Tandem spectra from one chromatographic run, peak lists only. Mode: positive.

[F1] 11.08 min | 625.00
[81.071]=9
[95.086]=14
[97.102]=9
[98.962]=22
[100.076]=17
[109.101]=10
[121.101]=10
[124.087]=10
[135.117]=11
[201.047]=24
[256.264]=50
[279.095]=28
[282.280]=9
[292.208]=9
[306.281]=12
[318.280]=10
[342.315]=9
[355.284]=20
[368.426]=13
[379.162]=13
[385.179]=100
[386.182]=19
[399.309]=24
[443.335]=43
[444.339]=10
[459.323]=11
[481.330]=24
[487.361]=43
[488.366]=11
[531.274]=16
[531.388]=32
[532.392]=9
[575.414]=25
[591.388]=10
[605.424]=15
[619.439]=18

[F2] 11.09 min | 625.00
[81.070]=12
[83.086]=14
[93.070]=11
[95.086]=17
[97.101]=14
[98.962]=21
[100.076]=20
[107.086]=12
[109.101]=14
[121.101]=15
[135.118]=17
[201.047]=24
[247.243]=13
[256.265]=23
[279.094]=27
[282.281]=22
[306.279]=12
[318.279]=13
[324.289]=16
[342.315]=11
[355.283]=20
[368.425]=13
[379.162]=11
[385.179]=100
[386.183]=19
[399.309]=24
[443.335]=42
[459.323]=12
[481.329]=31
[487.360]=35
[531.274]=14
[531.387]=27
[575.414]=22
[591.389]=12
[605.423]=17
[619.439]=18

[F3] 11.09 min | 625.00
[69.070]=15
[81.070]=18
[83.086]=24
[93.070]=18
[95.086]=29
[97.101]=26
[98.962]=20
[100.077]=24
[107.086]=19
[109.102]=22
[111.117]=14
[121.101]=26
[135.117]=27
[149.133]=18
[201.047]=25
[247.243]=24
[265.254]=17
[279.095]=32
[282.280]=38
[306.280]=14
[324.289]=16
[355.283]=26
[368.427]=14
[385.180]=100
[386.183]=19
[399.309]=23
[443.335]=40
[459.324]=14
[481.330]=33
[487.361]=32
[494.473]=13
[496.330]=13
[531.387]=25
[575.415]=19
[605.426]=20
[619.440]=16

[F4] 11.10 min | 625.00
[69.070]=20
[81.070]=24
[83.086]=31
[93.070]=23
[95.086]=39
[97.065]=14
[97.101]=36
[98.962]=20
[100.076]=26
[107.086]=27
[109.102]=29
[111.081]=17
[111.117]=21
[114.093]=16
[121.102]=36
[135.118]=40
[149.133]=28
[163.149]=15
[201.047]=28
[247.243]=32
[265.254]=23
[279.095]=31
[282.280]=59
[324.288]=19
[355.283]=30
[385.179]=100
[386.182]=17
[399.309]=21
[443.335]=39
[481.330]=28
[487.361]=31
[494.473]=16
[496.330]=16
[531.387]=21
[575.414]=14
[605.423]=20

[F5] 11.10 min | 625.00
[69.070]=30
[81.071]=35
[83.086]=44
[93.070]=32
[95.086]=49
[97.066]=19
[97.102]=51
[98.962]=25
[100.076]=36
[107.086]=37
[109.102]=38
[111.081]=23
[111.118]=26
[114.092]=22
[121.102]=48
[123.118]=18
[125.096]=18
[135.117]=56
[149.133]=34
[163.149]=20
[201.047]=31
[247.243]=46
[265.253]=36
[279.095]=34
[282.280]=73
[324.289]=24
[355.283]=37
[385.179]=100
[386.182]=20
[399.309]=22
[443.335]=40
[481.330]=23
[487.361]=32
[496.331]=19
[531.391]=22
[605.423]=21

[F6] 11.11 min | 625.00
[69.071]=29
[79.055]=17
[81.071]=36
[83.086]=43
[93.070]=32
[95.086]=50
[97.066]=20
[97.102]=52
[98.962]=23
[100.076]=34
[107.086]=37
[109.102]=36
[111.081]=23
[111.117]=26
[114.092]=21
[121.102]=49
[123.117]=16
[125.096]=19
[135.118]=53
[149.133]=37
[163.148]=19
[201.047]=34
[247.242]=46
[265.254]=35
[279.094]=34
[282.280]=84
[324.288]=32
[355.283]=39
[385.179]=100
[386.184]=19
[399.309]=20
[443.335]=39
[487.360]=30
[496.329]=21
[531.388]=21
[605.424]=22

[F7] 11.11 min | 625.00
[69.070]=29
[81.070]=30
[83.086]=38
[93.071]=33
[95.086]=49
[97.102]=46
[98.962]=27
[100.076]=32
[107.086]=33
[109.101]=32
[111.081]=21
[111.117]=22
[114.092]=19
[121.102]=45
[125.096]=17
[135.117]=50
[149.133]=34
[163.148]=18
[201.048]=35
[247.243]=40
[265.254]=31
[279.094]=38
[282.280]=68
[306.281]=19
[324.287]=33
[355.283]=41
[385.180]=100
[386.184]=19
[399.308]=24
[422.234]=19
[443.335]=42
[487.360]=32
[496.330]=27
[515.301]=21
[531.387]=22
[605.424]=24

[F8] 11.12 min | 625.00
[69.070]=19
[81.070]=24
[83.086]=32
[93.070]=22
[95.086]=44
[97.102]=38
[98.962]=29
[100.076]=36
[107.086]=27
[109.102]=29
[111.117]=19
[121.102]=39
[135.117]=36
[149.133]=24
[201.047]=41
[247.243]=30
[265.254]=24
[279.095]=37
[282.280]=54
[306.280]=22
[318.280]=18
[324.288]=41
[355.283]=47
[385.179]=100
[386.181]=19
[399.309]=26
[422.235]=23
[443.335]=48
[466.222]=18
[487.360]=33
[496.329]=31
[496.831]=18
[515.300]=18
[531.388]=23
[567.352]=24
[605.424]=26

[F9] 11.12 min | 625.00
[81.071]=20
[83.086]=17
[93.070]=18
[95.086]=28
[97.102]=24
[98.962]=32
[100.076]=34
[107.086]=19
[109.101]=23
[121.102]=22
[124.088]=19
[135.118]=25
[201.048]=45
[247.244]=18
[279.095]=45
[282.280]=31
[296.238]=16
[306.279]=21
[310.253]=16
[318.279]=19
[324.289]=47
[342.316]=19
[355.283]=46
[368.426]=18
[385.179]=100
[386.183]=17
[399.309]=25
[422.234]=26
[443.335]=48
[466.222]=19
[487.361]=35
[496.331]=40
[496.832]=17
[531.389]=23
[567.354]=24
[605.425]=28

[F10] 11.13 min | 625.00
[95.087]=25
[98.962]=37
[100.077]=32
[109.102]=18
[124.088]=19
[135.118]=16
[201.047]=46
[267.001]=16
[270.282]=16
[276.176]=15
[279.095]=54
[282.280]=17
[298.253]=15
[301.077]=16
[306.281]=28
[310.255]=17
[318.280]=20
[324.289]=56
[342.313]=22
[355.283]=49
[368.426]=19
[385.180]=100
[386.182]=17
[399.311]=31
[422.234]=26
[443.335]=50
[466.224]=24
[487.361]=37
[496.331]=43
[496.832]=24
[531.275]=16
[531.388]=26
[567.352]=19
[575.413]=16
[591.388]=15
[605.424]=27

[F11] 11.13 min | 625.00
[95.086]=24
[98.962]=41
[100.077]=34
[100.958]=16
[109.102]=16
[124.088]=22
[201.047]=53
[267.000]=35
[270.280]=34
[276.174]=19
[279.094]=52
[298.255]=17
[301.078]=20
[306.280]=27
[310.254]=20
[313.274]=18
[318.281]=26
[324.289]=62
[342.315]=23
[355.071]=37
[355.282]=51
[368.426]=20
[385.179]=100
[386.182]=17
[399.308]=30
[422.232]=30
[443.335]=53
[466.221]=28
[487.358]=43
[496.330]=58
[496.831]=29
[531.273]=20
[531.386]=26
[575.414]=17
[591.391]=21
[605.423]=28

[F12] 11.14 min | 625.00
[95.087]=26
[98.962]=55
[100.076]=39
[124.087]=25
[201.047]=73
[267.000]=86
[268.000]=23
[270.280]=71
[276.176]=26
[279.095]=71
[292.207]=20
[298.253]=20
[301.076]=21
[306.280]=35
[310.254]=26
[313.274]=24
[318.280]=32
[322.253]=21
[324.289]=86
[342.315]=32
[355.071]=78
[355.283]=54
[356.071]=25
[368.426]=25
[385.179]=100
[399.310]=44
[422.233]=39
[443.336]=68
[466.222]=37
[487.359]=52
[496.329]=74
[496.830]=40
[531.273]=22
[531.387]=34
[591.388]=24
[605.423]=36

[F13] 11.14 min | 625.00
[98.962]=44
[100.076]=33
[100.958]=19
[124.088]=20
[201.048]=61
[267.000]=100
[268.000]=25
[270.280]=81
[276.176]=18
[279.094]=62
[298.255]=18
[301.076]=18
[306.279]=29
[313.268]=19
[318.279]=22
[322.253]=17
[324.288]=59
[342.315]=25
[355.071]=95
[355.283]=29
[356.071]=28
[357.070]=18
[368.426]=19
[385.179]=72
[399.309]=36
[422.233]=32
[429.263]=21
[443.335]=53
[466.223]=28
[487.358]=40
[496.329]=65
[496.832]=34
[531.274]=19
[531.389]=24
[575.413]=18
[605.425]=23

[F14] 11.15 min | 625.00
[95.086]=15
[98.962]=34
[100.076]=28
[124.087]=16
[201.048]=45
[267.000]=100
[268.001]=22
[268.994]=18
[270.280]=75
[271.284]=14
[279.095]=46
[292.208]=14
[298.255]=15
[306.280]=22
[310.254]=17
[313.271]=20
[318.281]=20
[324.288]=51
[342.312]=20
[355.071]=96
[355.282]=18
[356.072]=31
[357.069]=17
[368.426]=14
[385.179]=58
[399.308]=24
[422.234]=24
[429.262]=24
[443.335]=38
[466.222]=20
[487.359]=36
[496.330]=55
[496.832]=28
[531.276]=15
[531.390]=20
[605.425]=18

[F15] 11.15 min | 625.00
[95.086]=19
[98.962]=32
[100.076]=25
[124.087]=18
[201.047]=45
[267.000]=100
[268.000]=22
[268.995]=19
[270.280]=70
[279.095]=49
[298.254]=17
[301.076]=16
[306.281]=23
[310.253]=17
[318.280]=20
[324.288]=49
[342.315]=21
[355.071]=92
[355.283]=19
[356.072]=29
[357.069]=19
[368.426]=16
[385.180]=49
[399.310]=29
[409.200]=16
[422.233]=23
[429.264]=25
[443.334]=42
[457.328]=18
[466.221]=22
[487.359]=35
[495.405]=22
[496.330]=59
[496.832]=29
[531.388]=20
[617.402]=21

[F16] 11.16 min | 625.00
[95.086]=21
[98.962]=43
[100.077]=36
[124.087]=22
[201.047]=53
[267.000]=100
[268.000]=22
[270.280]=72
[279.095]=59
[298.255]=26
[306.280]=30
[310.254]=20
[318.280]=24
[324.288]=58
[342.312]=21
[355.071]=96
[356.072]=33
[357.070]=21
[368.426]=19
[376.318]=19
[385.180]=53
[399.310]=34
[409.201]=23
[422.235]=29
[429.262]=28
[443.335]=51
[466.222]=22
[487.359]=46
[495.406]=33
[496.331]=74
[496.833]=39
[497.334]=19
[531.387]=27
[591.389]=19
[617.405]=27
[618.410]=22

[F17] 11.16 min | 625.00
[95.086]=27
[98.962]=56
[100.077]=45
[124.087]=27
[201.048]=84
[267.000]=83
[270.280]=64
[279.095]=90
[298.254]=30
[301.076]=32
[306.280]=38
[310.254]=24
[318.280]=32
[322.254]=25
[324.287]=66
[342.314]=31
[355.071]=82
[356.072]=24
[365.316]=25
[368.426]=25
[376.319]=22
[385.179]=67
[399.311]=47
[409.200]=35
[422.234]=31
[429.263]=31
[443.335]=73
[457.331]=24
[466.223]=29
[487.359]=53
[495.405]=60
[496.329]=100
[496.832]=41
[531.387]=32
[617.402]=34
[618.411]=35

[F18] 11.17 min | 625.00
[95.086]=23
[98.962]=53
[100.076]=41
[115.087]=56
[124.087]=28
[201.047]=82
[267.000]=24
[270.280]=33
[279.095]=86
[292.208]=24
[298.255]=28
[301.076]=26
[306.279]=39
[308.145]=24
[310.254]=27
[318.280]=28
[322.254]=24
[324.288]=47
[342.316]=26
[365.316]=98
[366.314]=41
[383.328]=58
[385.178]=56
[399.311]=43
[409.200]=36
[443.335]=64
[479.266]=23
[487.359]=48
[495.406]=78
[496.330]=100
[496.409]=26
[496.831]=48
[531.389]=34
[617.403]=26
[618.413]=33
[619.425]=24

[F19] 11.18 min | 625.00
[95.086]=15
[98.962]=36
[100.076]=27
[115.087]=53
[124.087]=19
[201.047]=44
[270.279]=35
[279.094]=53
[292.205]=16
[298.254]=15
[301.076]=17
[306.280]=27
[308.145]=26
[310.253]=18
[318.280]=21
[322.251]=15
[324.287]=29
[342.316]=18
[344.332]=16
[365.317]=100
[366.314]=38
[383.328]=59
[385.180]=37
[399.311]=29
[409.200]=25
[429.314]=15
[443.334]=41
[487.361]=34
[495.405]=54
[496.331]=71
[496.409]=16
[496.831]=37
[497.331]=15
[531.385]=19
[618.413]=20
[619.428]=16

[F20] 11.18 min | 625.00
[95.086]=15
[98.962]=32
[100.076]=24
[115.087]=58
[124.088]=15
[201.048]=43
[270.280]=78
[271.284]=14
[279.095]=45
[292.207]=13
[298.255]=15
[301.077]=14
[306.280]=22
[308.145]=27
[310.254]=17
[318.280]=19
[324.283]=27
[342.318]=15
[344.332]=18
[365.317]=100
[366.315]=41
[383.328]=58
[384.331]=13
[385.178]=30
[399.310]=24
[409.201]=23
[429.310]=19
[443.335]=35
[487.361]=28
[495.405]=41
[496.330]=53
[496.831]=31
[497.332]=14
[531.387]=19
[575.413]=13
[618.415]=16

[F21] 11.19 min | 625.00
[95.086]=10
[98.962]=22
[100.076]=16
[100.958]=8
[115.087]=38
[124.087]=11
[201.047]=26
[270.280]=100
[271.283]=18
[279.094]=27
[292.207]=8
[298.254]=8
[306.280]=14
[308.145]=13
[310.254]=8
[318.280]=11
[342.315]=10
[344.331]=10
[365.317]=68
[366.314]=29
[376.319]=7
[383.328]=42
[384.330]=10
[385.178]=17
[399.308]=14
[409.201]=14
[429.310]=12
[443.335]=21
[487.360]=16
[495.406]=20
[496.330]=36
[496.831]=17
[497.329]=9
[515.302]=9
[531.386]=12
[591.388]=8

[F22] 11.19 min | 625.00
[95.085]=5
[98.962]=11
[100.076]=9
[115.087]=21
[124.088]=7
[201.047]=14
[270.280]=100
[271.283]=19
[279.095]=17
[301.077]=6
[306.281]=8
[308.144]=6
[308.238]=5
[310.253]=5
[318.280]=7
[324.290]=5
[342.315]=6
[344.332]=9
[347.307]=4
[365.317]=39
[366.315]=15
[368.426]=5
[376.320]=6
[383.328]=23
[384.330]=6
[385.179]=10
[399.307]=8
[409.201]=10
[429.308]=7
[443.334]=15
[487.361]=9
[495.406]=7
[496.330]=20
[496.832]=10
[515.299]=6
[531.389]=6

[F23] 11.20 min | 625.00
[95.086]=5
[98.962]=8
[100.076]=6
[100.958]=3
[102.092]=4
[115.087]=12
[124.087]=4
[201.047]=11
[270.280]=100
[271.283]=17
[279.094]=12
[292.206]=4
[301.077]=3
[306.280]=6
[308.238]=3
[310.253]=3
[318.280]=5
[344.331]=6
[365.317]=23
[366.314]=8
[376.319]=4
[383.328]=14
[385.179]=8
[399.310]=6
[409.200]=7
[429.269]=4
[429.306]=4
[443.335]=10
[479.265]=3
[487.362]=6
[495.407]=4
[496.330]=14
[496.832]=7
[515.300]=5
[531.388]=4
[575.413]=3

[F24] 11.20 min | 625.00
[95.086]=3
[98.962]=7
[100.076]=6
[100.958]=3
[102.092]=3
[115.087]=7
[124.087]=3
[201.047]=9
[270.280]=100
[271.283]=19
[279.094]=11
[292.207]=4
[301.076]=4
[306.280]=5
[310.253]=3
[312.270]=3
[318.280]=4
[324.271]=3
[342.316]=3
[344.333]=6
[356.331]=3
[365.317]=14
[366.316]=5
[376.319]=4
[383.328]=8
[385.179]=8
[399.310]=5
[409.199]=6
[429.259]=3
[429.310]=4
[443.335]=8
[487.361]=6
[496.328]=11
[496.832]=5
[515.299]=3
[531.389]=3

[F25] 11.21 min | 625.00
[95.086]=4
[98.962]=7
[100.077]=6
[102.092]=4
[109.102]=3
[115.087]=5
[124.087]=4
[201.047]=10
[270.280]=100
[271.283]=19
[276.175]=3
[279.094]=10
[292.207]=3
[301.077]=3
[306.279]=5
[310.254]=3
[318.281]=5
[322.254]=3
[324.272]=3
[342.317]=4
[344.332]=6
[365.316]=10
[366.316]=4
[376.317]=3
[383.328]=5
[385.179]=10
[399.310]=5
[409.200]=6
[429.264]=5
[429.315]=4
[443.335]=9
[487.360]=6
[496.330]=12
[496.831]=6
[515.296]=3
[531.385]=4

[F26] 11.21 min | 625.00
[95.086]=5
[98.962]=9
[100.076]=8
[109.102]=3
[115.087]=4
[124.087]=5
[201.047]=13
[270.280]=100
[271.283]=18
[276.177]=5
[279.094]=13
[292.206]=5
[301.076]=4
[306.280]=6
[310.253]=4
[312.271]=4
[318.279]=6
[322.252]=4
[342.317]=4
[344.331]=8
[356.333]=4
[365.316]=7
[383.327]=4
[385.179]=15
[399.308]=6
[409.200]=7
[427.302]=3
[429.262]=7
[429.315]=3
[443.334]=10
[483.346]=4
[487.361]=7
[496.329]=12
[496.831]=7
[531.386]=4
[575.413]=3

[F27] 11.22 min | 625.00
[95.086]=7
[98.962]=14
[100.076]=11
[100.957]=5
[109.102]=6
[124.087]=8
[201.047]=18
[270.280]=100
[271.283]=16
[276.176]=10
[278.191]=6
[279.094]=18
[292.207]=7
[301.076]=5
[306.280]=9
[308.237]=5
[310.254]=6
[318.280]=8
[322.254]=5
[342.316]=6
[344.332]=10
[356.331]=6
[365.315]=6
[385.179]=24
[399.309]=9
[409.200]=10
[427.303]=5
[429.261]=9
[443.334]=16
[479.266]=5
[483.345]=11
[487.361]=10
[496.329]=18
[496.832]=9
[531.388]=7
[591.388]=5

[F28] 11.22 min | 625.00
[95.086]=14
[98.962]=25
[100.077]=19
[100.958]=12
[109.101]=10
[124.087]=13
[201.047]=33
[270.280]=100
[271.284]=18
[276.176]=31
[277.177]=10
[278.189]=10
[279.095]=34
[292.206]=15
[301.076]=11
[306.280]=17
[310.253]=12
[318.280]=16
[322.254]=9
[324.271]=11
[342.316]=10
[344.332]=17
[356.333]=10
[368.427]=9
[385.179]=54
[386.182]=12
[399.310]=19
[409.201]=17
[429.260]=15
[443.335]=28
[483.346]=26
[487.362]=20
[496.329]=30
[496.832]=16
[531.387]=14
[575.414]=10

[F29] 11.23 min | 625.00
[95.086]=24
[98.962]=38
[100.077]=33
[100.957]=16
[109.102]=18
[124.087]=21
[201.047]=56
[270.280]=76
[276.176]=64
[277.178]=18
[278.191]=18
[279.095]=56
[292.208]=22
[301.077]=19
[306.279]=24
[310.253]=17
[318.280]=27
[322.254]=19
[342.317]=17
[344.332]=20
[356.331]=17
[385.179]=100
[386.183]=19
[399.311]=31
[409.200]=22
[429.262]=27
[443.335]=43
[471.330]=15
[473.341]=16
[483.346]=49
[487.360]=33
[496.329]=45
[496.832]=22
[512.505]=25
[531.386]=17
[575.417]=15

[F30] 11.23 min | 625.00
[95.086]=18
[98.962]=37
[100.076]=28
[100.957]=15
[109.102]=15
[124.087]=19
[201.047]=48
[256.265]=16
[270.280]=30
[276.175]=66
[277.179]=16
[278.191]=20
[279.094]=51
[283.266]=15
[292.206]=17
[301.077]=17
[306.281]=22
[310.255]=16
[318.280]=20
[322.254]=16
[342.318]=15
[344.333]=14
[356.332]=15
[385.180]=100
[386.183]=20
[399.311]=23
[409.199]=18
[429.263]=27
[443.335]=38
[471.329]=17
[483.345]=41
[487.362]=28
[496.330]=39
[496.831]=21
[512.505]=45
[531.388]=19

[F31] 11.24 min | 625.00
[95.086]=17
[98.962]=31
[100.076]=28
[109.101]=13
[124.088]=18
[201.048]=43
[256.264]=15
[270.281]=14
[276.175]=73
[277.178]=17
[278.191]=20
[279.095]=47
[283.265]=13
[292.208]=18
[301.076]=13
[306.281]=23
[310.254]=18
[318.279]=20
[322.253]=13
[356.331]=13
[385.179]=100
[386.183]=22
[399.311]=24
[409.200]=13
[429.262]=23
[429.315]=15
[443.336]=34
[471.331]=15
[473.336]=15
[483.345]=29
[487.362]=27
[496.330]=35
[496.833]=16
[512.505]=54
[513.508]=16
[531.388]=17

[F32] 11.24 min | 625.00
[95.086]=12
[98.962]=31
[100.077]=23
[100.958]=10
[124.088]=14
[201.047]=38
[256.264]=14
[276.175]=64
[277.180]=16
[278.191]=17
[279.094]=46
[283.264]=11
[292.206]=13
[301.076]=14
[306.279]=20
[310.254]=14
[318.280]=17
[322.254]=11
[342.317]=11
[356.331]=11
[385.179]=100
[386.182]=18
[399.309]=20
[409.200]=12
[429.262]=20
[443.335]=32
[471.328]=13
[473.340]=12
[483.347]=16
[487.361]=23
[496.330]=27
[496.832]=13
[512.504]=46
[513.509]=15
[515.355]=11
[531.388]=14

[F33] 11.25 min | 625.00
[95.086]=13
[98.962]=25
[100.076]=20
[100.958]=10
[109.102]=11
[124.087]=15
[201.047]=33
[232.077]=15
[256.264]=10
[276.175]=53
[277.179]=15
[278.190]=15
[279.094]=40
[292.206]=12
[301.076]=11
[306.280]=17
[310.253]=13
[318.280]=17
[322.254]=10
[324.269]=10
[342.316]=11
[356.332]=12
[385.179]=100
[386.183]=20
[399.309]=16
[429.261]=16
[429.311]=15
[443.335]=30
[471.330]=12
[473.332]=15
[487.361]=19
[496.328]=25
[496.830]=11
[512.505]=37
[513.507]=11
[531.388]=12

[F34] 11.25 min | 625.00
[95.086]=11
[98.962]=23
[100.076]=20
[100.957]=9
[124.087]=13
[201.048]=35
[232.077]=14
[270.279]=14
[276.176]=40
[277.179]=11
[278.190]=12
[279.094]=36
[290.190]=10
[292.207]=12
[301.077]=13
[306.280]=16
[310.252]=9
[318.280]=14
[322.253]=11
[330.314]=9
[385.179]=100
[386.181]=17
[399.309]=16
[409.349]=10
[429.264]=10
[429.299]=9
[443.334]=26
[471.330]=11
[473.337]=14
[479.264]=10
[487.361]=18
[496.329]=22
[496.831]=10
[512.505]=24
[515.353]=10
[531.387]=10

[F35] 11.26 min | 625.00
[95.086]=8
[98.962]=22
[100.076]=18
[100.957]=8
[124.087]=12
[201.047]=29
[232.077]=10
[270.279]=20
[276.176]=27
[278.190]=11
[279.094]=31
[290.192]=10
[292.206]=10
[301.076]=10
[306.279]=16
[310.253]=11
[318.281]=16
[322.254]=9
[330.316]=8
[356.332]=8
[379.163]=10
[385.179]=100
[386.182]=19
[397.135]=9
[399.308]=14
[409.349]=11
[429.302]=9
[438.506]=13
[443.335]=22
[467.315]=9
[479.263]=8
[487.361]=15
[496.328]=14
[496.832]=8
[512.505]=16
[531.387]=10

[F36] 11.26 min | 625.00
[95.086]=8
[98.962]=20
[100.076]=15
[124.088]=10
[158.155]=10
[201.047]=29
[232.077]=8
[270.281]=27
[276.176]=16
[279.095]=31
[290.191]=10
[292.207]=9
[301.076]=10
[306.279]=13
[310.253]=9
[318.281]=12
[324.272]=8
[330.316]=8
[342.316]=8
[344.331]=9
[356.332]=8
[379.162]=8
[385.179]=100
[386.181]=20
[397.134]=8
[399.310]=14
[429.309]=10
[438.504]=15
[443.334]=20
[467.313]=9
[473.337]=8
[487.361]=15
[496.331]=13
[512.504]=10
[515.351]=8
[531.387]=12

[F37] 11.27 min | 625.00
[98.962]=21
[100.076]=17
[100.958]=7
[124.087]=11
[158.155]=13
[201.047]=28
[270.280]=33
[276.176]=11
[279.095]=28
[290.192]=9
[292.206]=8
[301.077]=9
[306.280]=13
[310.253]=9
[318.280]=13
[322.252]=9
[324.268]=8
[330.316]=8
[342.316]=7
[344.332]=8
[356.332]=8
[379.162]=9
[385.179]=100
[386.182]=17
[397.133]=7
[399.307]=12
[401.152]=7
[438.505]=16
[443.334]=21
[467.312]=12
[479.263]=7
[487.360]=15
[496.327]=10
[512.504]=9
[515.352]=8
[531.388]=9

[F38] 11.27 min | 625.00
[95.086]=7
[98.962]=19
[100.076]=15
[100.958]=7
[124.087]=11
[124.965]=7
[158.154]=12
[201.047]=29
[229.142]=7
[270.280]=33
[271.283]=7
[279.094]=28
[290.191]=8
[292.208]=8
[301.075]=10
[306.279]=12
[308.238]=7
[310.253]=8
[318.280]=11
[322.253]=7
[344.331]=9
[356.332]=8
[379.162]=9
[385.179]=100
[386.183]=21
[397.135]=9
[399.308]=13
[438.505]=14
[443.333]=19
[467.314]=14
[479.263]=7
[487.360]=15
[489.297]=7
[496.329]=11
[531.386]=9
[575.413]=8

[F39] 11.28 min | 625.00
[98.962]=19
[100.076]=16
[100.957]=7
[109.102]=7
[124.087]=11
[158.155]=11
[201.047]=27
[229.141]=6
[270.280]=32
[278.192]=6
[279.094]=29
[290.192]=7
[292.207]=8
[301.076]=8
[306.280]=12
[310.253]=9
[318.280]=10
[330.282]=8
[344.332]=10
[376.320]=7
[379.161]=9
[385.179]=100
[386.183]=19
[387.178]=7
[397.133]=8
[399.308]=13
[401.151]=7
[420.356]=9
[429.320]=8
[438.504]=8
[443.333]=22
[467.314]=10
[487.362]=14
[496.331]=9
[515.355]=6
[531.388]=9

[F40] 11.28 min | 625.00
[69.994]=7
[95.086]=7
[98.962]=20
[100.076]=15
[124.088]=12
[124.965]=7
[158.154]=9
[201.048]=27
[270.280]=25
[278.191]=7
[279.094]=27
[290.191]=8
[292.207]=9
[296.237]=7
[301.076]=8
[306.280]=13
[310.254]=10
[318.281]=12
[322.253]=7
[324.270]=7
[344.332]=13
[356.331]=8
[376.320]=14
[379.162]=9
[385.180]=100
[386.183]=20
[397.135]=9
[399.310]=12
[401.153]=7
[420.357]=16
[443.335]=20
[467.314]=8
[473.345]=8
[487.362]=13
[496.329]=8
[531.388]=10

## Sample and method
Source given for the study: cover crops
Run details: setting: hydroponic; method: UPLC T3 column, positive mode, Q-TOF DIA; material: root exudate
Project: CoverCrop RootExudates LCMS/MS DIA
